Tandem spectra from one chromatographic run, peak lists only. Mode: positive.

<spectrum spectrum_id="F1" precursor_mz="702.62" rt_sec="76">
<Mz>566.5500 634.5498 498.5888 226.8275 565.8564 574.4531</Mz>
<RelativeIntensity>1000 347 345 61 31 22</RelativeIntensity>
</spectrum>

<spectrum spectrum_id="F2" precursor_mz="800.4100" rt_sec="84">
<Mz>684.2017 682.2760 566.3370 740.2784 782.4713 564.2584 568.4529 680.3005 622.0663 732.4141 448.4463 780.3472 742.3628 683.5051</Mz>
<RelativeIntensity>1000 584 166 164 128 117 114 93 89 80 71 68 66 46</RelativeIntensity>
</spectrum>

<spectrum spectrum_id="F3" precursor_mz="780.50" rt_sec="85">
<Mz>664.3022 662.3650 762.5385 548.3684 546.4006 606.4087 761.0444 604.2543 722.3009 712.3556 760.3081 759.5195 544.3894 684.2856</Mz>
<RelativeIntensity>1000 244 223 183 158 131 72 64 46 45 29 27 25 24</RelativeIntensity>
</spectrum>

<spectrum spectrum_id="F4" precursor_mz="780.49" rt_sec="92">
<Mz>664.3204 662.3601 548.3401 763.0067 722.1068 762.3206 606.2280 546.5466 760.7738 428.6604 432.1561 660.4819 604.3383 763.8348</Mz>
<RelativeIntensity>1000 551 366 285 197 195 172 110 72 69 62 52 46 44</RelativeIntensity>
</spectrum>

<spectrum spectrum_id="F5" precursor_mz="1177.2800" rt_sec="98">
<Mz>853.2909 852.2977 851.0525 1015.1526</Mz>
<RelativeIntensity>1000 470 132 57</RelativeIntensity>
</spectrum>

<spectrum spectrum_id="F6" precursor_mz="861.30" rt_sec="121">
<Mz>825.3231 826.3352 795.5022 807.4132 796.4304 418.8912 685.3723 808.2445 613.9856 649.5131</Mz>
<RelativeIntensity>1000 393 127 73 37 27 24 23 22 22</RelativeIntensity>
</spectrum>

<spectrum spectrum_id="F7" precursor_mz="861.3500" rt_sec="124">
<Mz>825.3276 826.3606 807.4321 795.2212 684.8442 650.1418 612.1821 708.8719 796.3792 820.1107</Mz>
<RelativeIntensity>1000 263 124 102 36 30 28 22 21 20</RelativeIntensity>
</spectrum>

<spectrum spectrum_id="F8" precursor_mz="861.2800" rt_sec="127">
<Mz>825.3124 826.2996 795.3662 807.3300 808.5492 685.1157 796.3751 788.1113 769.2805 612.4255</Mz>
<RelativeIntensity>1000 299 140 136 59 36 35 22 22 21</RelativeIntensity>
</spectrum>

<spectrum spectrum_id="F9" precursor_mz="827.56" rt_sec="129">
<Mz>651.2393 693.3907 652.3560 785.0480 797.5292 552.2357 394.2921 609.2063 796.5002 419.4854 430.2254 584.6243 809.0872 724.5632</Mz>
<RelativeIntensity>1000 757 399 271 238 229 210 185 122 91 76 75 74 66</RelativeIntensity>
</spectrum>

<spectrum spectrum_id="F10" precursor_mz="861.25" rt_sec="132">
<Mz>825.3295 826.3705 795.4323 807.2418 649.6201 808.5463 685.0583</Mz>
<RelativeIntensity>1000 203 137 75 57 31 28</RelativeIntensity>
</spectrum>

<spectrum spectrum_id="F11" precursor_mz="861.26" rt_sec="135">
<Mz>825.3618 826.3086 795.3531 807.4139 824.6294</Mz>
<RelativeIntensity>1000 234 149 81 24</RelativeIntensity>
</spectrum>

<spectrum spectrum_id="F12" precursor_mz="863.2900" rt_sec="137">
<Mz>826.3571 825.3324 827.3424 796.3505 795.3245 808.4695 807.2653 828.6986 612.2545 777.3506 650.2596</Mz>
<RelativeIntensity>1000 535 197 140 62 50 48 33 28 26 25</RelativeIntensity>
</spectrum>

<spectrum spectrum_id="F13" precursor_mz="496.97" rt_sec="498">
<Mz>469.0236 178.1013 384.0313 274.0413 162.9538 292.1505 248.1816 246.2394</Mz>
<RelativeIntensity>1000 600 397 249 102 65 34 21</RelativeIntensity>
</spectrum>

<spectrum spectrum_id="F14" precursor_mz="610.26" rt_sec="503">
<Mz>497.0170 469.1210 383.9590 405.1403 178.0450 273.9766 342.9582 196.1157</Mz>
<RelativeIntensity>1000 140 128 106 43 27 26 23</RelativeIntensity>
</spectrum>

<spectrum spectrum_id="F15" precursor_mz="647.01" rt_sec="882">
<Mz>610.9662 608.9944 609.9728</Mz>
<RelativeIntensity>1000 658 144</RelativeIntensity>
</spectrum>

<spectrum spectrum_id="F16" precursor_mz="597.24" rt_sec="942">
<Mz>553.2471 538.1965 551.2529 579.2163 509.2643 537.3207</Mz>
<RelativeIntensity>1000 355 108 73 40 28</RelativeIntensity>
</spectrum>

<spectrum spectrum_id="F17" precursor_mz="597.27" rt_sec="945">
<Mz>553.2642 538.1819 579.1832 551.2222 597.2645 537.2458 552.5652 509.3699</Mz>
<RelativeIntensity>1000 324 107 93 68 37 28 24</RelativeIntensity>
</spectrum>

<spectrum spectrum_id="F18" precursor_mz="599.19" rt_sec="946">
<Mz>555.2607 540.2463 539.2157 535.1057 405.7376 414.9470 553.1619 372.1022 581.2590 467.2505</Mz>
<RelativeIntensity>1000 658 279 159 152 146 109 98 67 26</RelativeIntensity>
</spectrum>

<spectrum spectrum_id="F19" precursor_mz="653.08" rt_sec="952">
<Mz>617.0051 609.0946 573.0106 411.8324 394.2074 512.8407 592.9985 575.2559 610.3416 376.0281 453.9894 415.7077 594.9716 409.8510</Mz>
<RelativeIntensity>1000 229 227 170 105 100 86 80 79 74 67 40 31 21</RelativeIntensity>
</spectrum>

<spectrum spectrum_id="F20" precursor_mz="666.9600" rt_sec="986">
<Mz>606.9031 407.9479 606.0857 571.0146 625.0482 563.0010 628.8918 467.8434 589.0186 405.8938 406.9741 549.0200 624.3859 605.3125</Mz>
<RelativeIntensity>1000 193 125 51 50 39 37 36 35 31 31 30 29 29</RelativeIntensity>
</spectrum>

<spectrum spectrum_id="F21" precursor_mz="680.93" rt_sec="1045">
<Mz>620.8960 407.8629 620.0159 559.2544 421.8170 423.9283 386.1161 609.0022 196.0899 577.0010 482.1800 643.7976 370.9841 563.0215</Mz>
<RelativeIntensity>1000 315 278 113 78 69 57 42 39 35 34 34 33 28</RelativeIntensity>
</spectrum>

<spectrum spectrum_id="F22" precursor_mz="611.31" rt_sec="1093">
<Mz>567.2861 537.3906 565.3408 538.2789 551.3572 579.1814 568.2761</Mz>
<RelativeIntensity>1000 260 216 174 56 36 20</RelativeIntensity>
</spectrum>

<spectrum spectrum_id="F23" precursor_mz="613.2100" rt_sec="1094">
<Mz>568.3020 569.2782 538.3757 539.3354 566.3618 567.3569 540.3013 552.3418 565.6538 580.1895 537.3696 581.1499 594.2145 495.3117</Mz>
<RelativeIntensity>1000 550 307 299 215 170 92 52 39 38 36 26 24 23</RelativeIntensity>
</spectrum>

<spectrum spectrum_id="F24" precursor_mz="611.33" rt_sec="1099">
<Mz>567.2802 537.3760 565.3170 538.2700 551.3199 579.2120</Mz>
<RelativeIntensity>1000 248 206 159 59 33</RelativeIntensity>
</spectrum>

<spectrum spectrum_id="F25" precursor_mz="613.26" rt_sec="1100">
<Mz>569.2750 568.3059 540.2499 567.2363 539.3502 538.3193 566.3743 553.2828 581.1343 552.1589 595.2554 598.3281 551.3384</Mz>
<RelativeIntensity>1000 472 401 259 227 149 97 48 41 38 37 28 26</RelativeIntensity>
</spectrum>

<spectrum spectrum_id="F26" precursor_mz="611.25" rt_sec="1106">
<Mz>567.2797 537.2772 565.2141 538.1902 579.1417 551.2913 493.3182</Mz>
<RelativeIntensity>1000 244 203 162 31 27 22</RelativeIntensity>
</spectrum>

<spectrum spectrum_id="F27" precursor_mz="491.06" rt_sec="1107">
<Mz>393.9539 207.7866 393.0013 340.2386 459.0789</Mz>
<RelativeIntensity>1000 247 243 26 26</RelativeIntensity>
</spectrum>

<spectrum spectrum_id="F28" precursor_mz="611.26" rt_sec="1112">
<Mz>567.3005 538.2485 537.1620 565.1650 551.2936 562.3588 579.1829 575.0712 494.4421 182.0267 180.0178</Mz>
<RelativeIntensity>1000 295 285 227 75 40 37 35 29 27 21</RelativeIntensity>
</spectrum>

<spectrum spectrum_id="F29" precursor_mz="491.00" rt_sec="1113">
<Mz>394.0673 393.3631 207.8552 391.9827 355.7729</Mz>
<RelativeIntensity>1000 414 338 236 45</RelativeIntensity>
</spectrum>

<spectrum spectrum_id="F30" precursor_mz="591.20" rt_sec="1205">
<Mz>473.2723 493.9891 559.0657 555.0955 427.2377 474.3874 376.2090 492.8296 509.1783 270.7333 553.0120 426.2336 356.2269 494.8879</Mz>
<RelativeIntensity>1000 795 180 95 75 60 47 47 43 41 37 29 27 23</RelativeIntensity>
</spectrum>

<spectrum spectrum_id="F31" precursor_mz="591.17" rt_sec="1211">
<Mz>473.1317 493.9953 407.9142 555.0322 371.9500 558.9883 184.0829 426.9778 474.3724 553.0588 355.1285 424.4872 309.1462 354.2444</Mz>
<RelativeIntensity>1000 896 376 278 233 153 148 134 101 88 38 37 34 32</RelativeIntensity>
</spectrum>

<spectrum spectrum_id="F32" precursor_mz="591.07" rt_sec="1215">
<Mz>407.7830 554.9358 473.1837 183.9141 493.9975 371.7926 558.9720 493.0256 376.0544 229.8228 287.9501 335.8544 356.1062 369.0610</Mz>
<RelativeIntensity>1000 557 549 511 495 279 209 141 111 71 70 64 63 52</RelativeIntensity>
</spectrum>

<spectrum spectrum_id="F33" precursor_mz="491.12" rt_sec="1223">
<Mz>393.9476 458.9893 448.7635 354.9871 472.8489 245.2039</Mz>
<RelativeIntensity>1000 111 100 48 31 21</RelativeIntensity>
</spectrum>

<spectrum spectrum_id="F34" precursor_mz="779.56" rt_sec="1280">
<Mz>497.0907 523.0845 497.9748 513.6089 722.8267</Mz>
<RelativeIntensity>1000 897 697 463 240</RelativeIntensity>
</spectrum>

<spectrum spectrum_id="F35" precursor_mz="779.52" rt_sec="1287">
<Mz>523.1724 497.2668 525.0779 609.6000 771.6768 498.9674 671.1226</Mz>
<RelativeIntensity>1000 547 401 348 148 135 52</RelativeIntensity>
</spectrum>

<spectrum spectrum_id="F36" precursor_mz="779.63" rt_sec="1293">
<Mz>497.1913 498.0620 626.4597 640.7041 743.7932</Mz>
<RelativeIntensity>1000 289 166 129 85</RelativeIntensity>
</spectrum>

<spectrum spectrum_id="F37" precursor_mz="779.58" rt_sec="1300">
<Mz>497.1312 574.5708 498.1391 665.2485 523.3313 666.2699 579.0878 550.2352</Mz>
<RelativeIntensity>1000 491 279 200 157 117 96 57</RelativeIntensity>
</spectrum>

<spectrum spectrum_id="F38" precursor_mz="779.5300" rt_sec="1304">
<Mz>497.1984 499.2715 504.2655 557.6504 717.6783 711.6499</Mz>
<RelativeIntensity>1000 132 60 55 51 50</RelativeIntensity>
</spectrum>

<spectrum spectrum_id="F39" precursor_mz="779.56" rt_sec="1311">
<Mz>497.1992 498.3560 693.6255 524.4878 590.3425 480.4583 523.3501</Mz>
<RelativeIntensity>1000 186 163 115 106 104 92</RelativeIntensity>
</spectrum>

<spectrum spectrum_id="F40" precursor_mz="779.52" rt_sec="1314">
<Mz>497.2526 641.8512 523.3135 710.4146 501.3171 498.3668</Mz>
<RelativeIntensity>1000 232 204 91 91 85</RelativeIntensity>
</spectrum>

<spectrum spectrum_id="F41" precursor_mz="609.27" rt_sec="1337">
<Mz>591.1333 531.1924 559.2000 577.2216 515.3201 563.2651 549.2341 503.1519</Mz>
<RelativeIntensity>1000 417 165 63 56 34 23 20</RelativeIntensity>
</spectrum>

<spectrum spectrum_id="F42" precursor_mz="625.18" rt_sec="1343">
<Mz>538.2197 607.1499 581.1560 565.1597 521.2073 537.2900 566.1331 547.2666 593.2043 503.3099</Mz>
<RelativeIntensity>1000 723 555 484 272 148 133 51 24 22</RelativeIntensity>
</spectrum>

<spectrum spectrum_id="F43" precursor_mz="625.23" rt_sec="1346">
<Mz>538.1824 607.1460 581.1367 565.1672 521.2120 537.3279 566.1672 547.2324 493.1838 494.2230 579.1475 477.2248</Mz>
<RelativeIntensity>1000 826 550 522 267 118 86 64 28 25 24 22</RelativeIntensity>
</spectrum>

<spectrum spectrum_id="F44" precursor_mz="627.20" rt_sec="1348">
<Mz>540.1764 583.1685 609.1156 566.4397 539.1304 523.2256 567.2606 538.2568 568.0483 521.5828 522.3121 582.1664 608.0322 565.0369</Mz>
<RelativeIntensity>1000 656 650 641 567 445 276 258 204 159 159 155 149 145</RelativeIntensity>
</spectrum>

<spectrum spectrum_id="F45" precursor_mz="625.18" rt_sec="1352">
<Mz>538.1389 607.2112 565.1316 581.1484 566.1123 521.2102 503.3386 547.2760 362.8242 597.3760 491.7064 516.0533 494.2270 579.2170</Mz>
<RelativeIntensity>1000 744 377 367 251 249 141 88 50 33 29 24 24 23</RelativeIntensity>
</spectrum>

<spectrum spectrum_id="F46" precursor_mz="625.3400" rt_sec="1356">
<Mz>538.2566 607.1255 565.0531 565.9829 581.1594 520.9417 578.9812 493.1468 547.1664 536.9139 494.2310 582.0723 574.8701</Mz>
<RelativeIntensity>1000 949 576 383 342 206 105 101 84 60 57 39 38</RelativeIntensity>
</spectrum>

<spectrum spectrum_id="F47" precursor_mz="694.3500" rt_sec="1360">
<Mz>595.1360 577.0466 482.1771 596.1548 431.0824 557.8901 451.6906 609.3918 622.1254 578.1809 498.3502 479.9720 552.4095</Mz>
<RelativeIntensity>1000 367 307 293 79 76 75 65 49 34 33 31 26</RelativeIntensity>
</spectrum>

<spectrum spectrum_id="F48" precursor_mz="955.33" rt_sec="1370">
<Mz>677.0717 676.3564 645.2434 601.0034 616.4158 558.1475 634.8828 666.2380 627.1566 870.0179 643.0842 878.4874 617.0486 663.1727</Mz>
<RelativeIntensity>1000 394 279 231 180 177 164 161 148 116 103 103 101 94</RelativeIntensity>
</spectrum>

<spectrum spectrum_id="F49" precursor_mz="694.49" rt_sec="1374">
<Mz>595.3494 482.1555 577.1372 623.1307 596.3357 577.9873 694.4963 526.0463 594.5553 609.7034 403.4382 300.0969 345.4181 603.4031</Mz>
<RelativeIntensity>1000 355 344 115 109 82 71 58 51 43 42 34 30 27</RelativeIntensity>
</spectrum>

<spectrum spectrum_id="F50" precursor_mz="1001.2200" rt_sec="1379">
<Mz>610.1769 608.1398 609.1287 969.6433 511.1407</Mz>
<RelativeIntensity>1000 684 125 89 49</RelativeIntensity>
</spectrum>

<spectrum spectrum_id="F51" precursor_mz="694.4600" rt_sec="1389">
<Mz>595.0769 596.2273 577.1311 578.2126 381.3194 262.0894 479.9871 600.0881 482.1600</Mz>
<RelativeIntensity>1000 372 335 85 42 39 37 36 33</RelativeIntensity>
</spectrum>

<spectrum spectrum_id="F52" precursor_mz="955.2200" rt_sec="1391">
<Mz>676.9944 645.0564 675.2397 617.0507 667.2761 868.8955 822.8855 552.4832 847.0112 644.3201 659.1689 662.5852 594.9053 626.7672</Mz>
<RelativeIntensity>1000 253 239 181 143 114 109 108 87 84 75 70 68 66</RelativeIntensity>
</spectrum>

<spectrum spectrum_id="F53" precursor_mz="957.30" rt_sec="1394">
<Mz>678.0588 679.1606 676.9429 645.9817 617.9329 664.0901 628.9658 628.0391 627.0210 647.0990 613.1084 666.6123 602.2369 635.8187</Mz>
<RelativeIntensity>1000 333 285 177 151 130 130 124 104 100 97 80 76 73</RelativeIntensity>
</spectrum>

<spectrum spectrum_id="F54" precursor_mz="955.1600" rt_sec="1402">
<Mz>676.9597 645.0336 616.9565 627.0806 869.3594 611.9106 662.4314 595.5630 667.5438 530.2385 666.1362 700.1337 677.5874 642.9111</Mz>
<RelativeIntensity>1000 346 344 108 61 59 58 54 53 51 50 46 42 38</RelativeIntensity>
</spectrum>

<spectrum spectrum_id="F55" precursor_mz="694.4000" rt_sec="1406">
<Mz>595.1227 576.9932 596.2161 482.1261 554.9872 609.0652 344.3840 578.3168 480.1780 524.5396 622.2069 553.2369</Mz>
<RelativeIntensity>1000 393 262 173 83 51 40 33 32 27 21 21</RelativeIntensity>
</spectrum>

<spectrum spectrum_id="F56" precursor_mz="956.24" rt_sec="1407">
<Mz>677.0706 644.9108 678.0798 627.0786 646.0172 617.1418 893.7480 598.8768 628.0637 668.5093 556.1022 618.1382 666.3372 770.1177</Mz>
<RelativeIntensity>1000 524 308 198 122 97 89 82 68 58 49 49 47 47</RelativeIntensity>
</spectrum>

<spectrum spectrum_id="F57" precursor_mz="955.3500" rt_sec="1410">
<Mz>677.0259 645.1182 627.0188 594.9821 870.1653 616.8882 644.0059 643.0801 676.0491 665.9946 578.7716 667.7891 555.0159 662.7212</Mz>
<RelativeIntensity>1000 269 244 95 70 67 41 40 40 37 36 34 34 31</RelativeIntensity>
</spectrum>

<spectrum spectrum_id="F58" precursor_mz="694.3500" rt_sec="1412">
<Mz>595.0625 577.0262 596.0879 623.2219 482.1278 622.2223 578.1172 381.9475 621.1729 676.2029 630.6851 268.1741 549.0715</Mz>
<RelativeIntensity>1000 378 190 119 95 67 50 39 36 30 23 22 22</RelativeIntensity>
</spectrum>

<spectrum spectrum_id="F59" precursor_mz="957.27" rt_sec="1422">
<Mz>678.0811 679.1396 677.0684 646.1604 627.9634 645.0039 647.5494 595.4573 626.8008 666.0354 524.0696 668.0894 616.6074 872.7648</Mz>
<RelativeIntensity>1000 548 339 303 262 230 217 213 184 91 88 66 65 63</RelativeIntensity>
</spectrum>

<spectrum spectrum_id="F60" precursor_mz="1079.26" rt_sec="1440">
<Mz>688.0955 608.2168 610.2004 686.0901 1047.2744 609.1909 591.8643 493.9325 373.3480 670.2930 697.2603 456.6818</Mz>
<RelativeIntensity>1000 859 148 126 81 71 57 50 44 35 34 26</RelativeIntensity>
</spectrum>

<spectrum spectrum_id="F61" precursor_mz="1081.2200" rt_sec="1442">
<Mz>688.1611 690.1501 608.3123 610.1952 612.2751 689.1864 1045.2974 687.1555 1001.5651 1049.1340 961.4202 718.7839 811.0203 798.0067</Mz>
<RelativeIntensity>1000 850 663 343 178 155 146 129 94 90 54 47 39 34</RelativeIntensity>
</spectrum>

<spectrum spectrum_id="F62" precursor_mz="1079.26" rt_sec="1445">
<Mz>688.0425 608.1226 686.1074 1043.0581 1047.4060 1046.7314 610.2764 997.7639 959.3547 1057.0981 659.2981 916.5762 608.8076</Mz>
<RelativeIntensity>1000 679 416 338 121 69 58 40 38 36 28 21 21</RelativeIntensity>
</spectrum>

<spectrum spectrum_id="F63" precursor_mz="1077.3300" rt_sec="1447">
<Mz>686.0541 608.2166 718.0339</Mz>
<RelativeIntensity>1000 576 396</RelativeIntensity>
</spectrum>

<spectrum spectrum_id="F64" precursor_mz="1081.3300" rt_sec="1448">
<Mz>607.7721 1043.3013 1045.0078 690.0195 610.2306 611.1436 592.0408 688.1506</Mz>
<RelativeIntensity>1000 756 525 424 345 272 252 156</RelativeIntensity>
</spectrum>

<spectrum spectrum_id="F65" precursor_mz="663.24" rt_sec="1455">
<Mz>607.1980 550.9795 404.2354 589.4036</Mz>
<RelativeIntensity>1000 245 110 69</RelativeIntensity>
</spectrum>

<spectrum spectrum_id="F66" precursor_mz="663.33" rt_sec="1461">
<Mz>607.1018 551.1250 494.9500 613.5684 588.0217 559.1519</Mz>
<RelativeIntensity>1000 365 241 136 97 77</RelativeIntensity>
</spectrum>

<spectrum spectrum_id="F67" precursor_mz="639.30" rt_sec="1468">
<Mz>621.1287 552.2039 580.1294 535.3044 578.9244 595.1572 593.2612 534.0896 455.4793 507.9307 611.0291</Mz>
<RelativeIntensity>1000 532 474 198 183 128 61 47 43 29 25</RelativeIntensity>
</spectrum>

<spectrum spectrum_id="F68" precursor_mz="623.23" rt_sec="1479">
<Mz>605.1416 545.2026 537.1074 564.1008 563.0283 591.1182 535.9617 343.4016 476.3066 586.7969 493.0824 522.1215 450.3110</Mz>
<RelativeIntensity>1000 197 162 146 88 61 44 30 28 27 26 24 22</RelativeIntensity>
</spectrum>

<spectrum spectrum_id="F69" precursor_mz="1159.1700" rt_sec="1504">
<Mz>688.0896 686.2056 1127.0488 690.2753 1041.1313 997.1241 494.0515 687.2092 1123.6050 797.9741</Mz>
<RelativeIntensity>1000 159 104 90 54 50 45 34 34 25</RelativeIntensity>
</spectrum>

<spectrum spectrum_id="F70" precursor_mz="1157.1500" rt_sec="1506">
<Mz>686.1528 688.1050 1157.1426 1125.1565 1041.1123 1039.2622 1121.3120 798.0272 796.9816 669.9817 845.5483 491.7684 959.6093 494.2104</Mz>
<RelativeIntensity>1000 800 231 107 95 86 46 43 41 39 27 26 24 23</RelativeIntensity>
</spectrum>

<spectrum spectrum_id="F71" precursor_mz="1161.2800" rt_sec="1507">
<Mz>688.1465 690.1155 689.1462 999.5137 579.3571 1125.0200 1045.3748 1043.0088 593.0205 690.9775 802.4584 937.3551 1041.0190 799.8799</Mz>
<RelativeIntensity>1000 950 246 94 71 67 61 46 42 42 41 38 35 35</RelativeIntensity>
</spectrum>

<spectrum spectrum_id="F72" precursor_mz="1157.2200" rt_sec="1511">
<Mz>686.1624 688.1240 937.5856 1125.1670 466.0007 1039.3032 1119.3906 1041.3862 963.6558 686.9800 1129.5103 591.0056 652.0089</Mz>
<RelativeIntensity>1000 937 127 115 112 102 102 74 45 36 31 31 29</RelativeIntensity>
</spectrum>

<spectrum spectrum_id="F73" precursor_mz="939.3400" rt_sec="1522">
<Mz>601.1453 879.2192 880.2723 660.0393 628.9380 627.9844 602.1433 555.0040 594.6876 660.8088 596.4993 593.9072 581.8237 556.0032</Mz>
<RelativeIntensity>1000 938 764 403 386 380 288 267 151 120 86 64 57 55</RelativeIntensity>
</spectrum>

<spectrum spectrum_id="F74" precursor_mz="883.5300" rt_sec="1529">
<Mz>657.2986 629.2998 658.3723 721.3251 630.2622 604.0784 603.3534</Mz>
<RelativeIntensity>1000 517 190 117 112 35 23</RelativeIntensity>
</spectrum>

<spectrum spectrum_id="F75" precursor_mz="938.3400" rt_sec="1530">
<Mz>879.2705 601.1892 627.9478 659.9771 555.1072 594.7219 595.4146 593.8235 878.6389 626.5260</Mz>
<RelativeIntensity>1000 625 554 438 157 112 91 48 46 22</RelativeIntensity>
</spectrum>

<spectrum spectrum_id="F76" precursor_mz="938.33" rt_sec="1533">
<Mz>879.2242 601.1836 627.9536 659.9822 555.1128 595.3201 594.6648 593.4396</Mz>
<RelativeIntensity>1000 546 480 339 122 75 59 37</RelativeIntensity>
</spectrum>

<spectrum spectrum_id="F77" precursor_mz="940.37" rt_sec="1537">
<Mz>880.2799 602.2483 629.0342 881.3008 661.0266 628.0398 601.2463 603.2671 660.0593 630.0020 556.0969 596.4910 661.9888 595.4900</Mz>
<RelativeIntensity>1000 421 399 391 305 221 191 168 144 142 116 113 113 91</RelativeIntensity>
</spectrum>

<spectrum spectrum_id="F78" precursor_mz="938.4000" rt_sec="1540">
<Mz>879.2106 601.1952 627.9932 660.0039 555.1694 595.3816 594.7517</Mz>
<RelativeIntensity>1000 631 435 351 138 104 57</RelativeIntensity>
</spectrum>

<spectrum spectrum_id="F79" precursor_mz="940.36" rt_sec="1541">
<Mz>880.2333 602.2278 881.2611 629.0491 661.0068 601.3265 628.0073 603.2166 630.0107 660.0435 662.0154 556.0867 596.5449 594.8101</Mz>
<RelativeIntensity>1000 430 397 363 244 203 149 133 111 108 94 82 60 53</RelativeIntensity>
</spectrum>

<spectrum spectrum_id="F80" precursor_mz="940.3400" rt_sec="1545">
<Mz>880.2848 602.2748 881.2621 629.0247 661.0110 601.2928 628.0374 603.2020 660.0515 629.9949 662.0178 596.5259 556.1748 595.7012</Mz>
<RelativeIntensity>1000 493 410 408 341 236 187 181 167 149 123 92 85 78</RelativeIntensity>
</spectrum>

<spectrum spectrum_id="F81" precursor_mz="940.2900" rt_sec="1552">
<Mz>880.2560 602.2922 629.0703 881.2163 661.0222 601.2460 660.0632 603.2716 628.0232 662.0625 596.4547 556.1331 630.0453 595.4922</Mz>
<RelativeIntensity>1000 552 466 463 391 264 196 169 165 142 121 115 110 87</RelativeIntensity>
</spectrum>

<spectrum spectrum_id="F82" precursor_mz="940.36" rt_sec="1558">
<Mz>880.2528 602.2532 661.0330 881.2428 629.0066 601.2631 660.0615 662.1001 603.2346 628.0068 596.3872 629.9993 556.1145 595.4110</Mz>
<RelativeIntensity>1000 535 499 417 378 281 186 172 169 155 112 110 107 63</RelativeIntensity>
</spectrum>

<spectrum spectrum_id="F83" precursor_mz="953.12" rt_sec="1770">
<Mz>674.9392 642.9990 935.2167 676.2185 611.0842</Mz>
<RelativeIntensity>1000 484 101 35 32</RelativeIntensity>
</spectrum>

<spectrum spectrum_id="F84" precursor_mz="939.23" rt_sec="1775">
<Mz>879.2676 601.2333 660.0674 880.3107 555.1992 627.9799 661.0256 602.2429 629.0308 556.1589 906.8628 568.3381</Mz>
<RelativeIntensity>1000 883 697 552 447 424 375 205 167 110 31 25</RelativeIntensity>
</spectrum>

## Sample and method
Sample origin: Moorea producens
MS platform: TEMPUS TOF
Sample: strain: JHB; extract: dichloromethane:methanol 2:1; material: cyanobacterial crude extract
Dataset: Comparative genomics - PNAS - Moorea
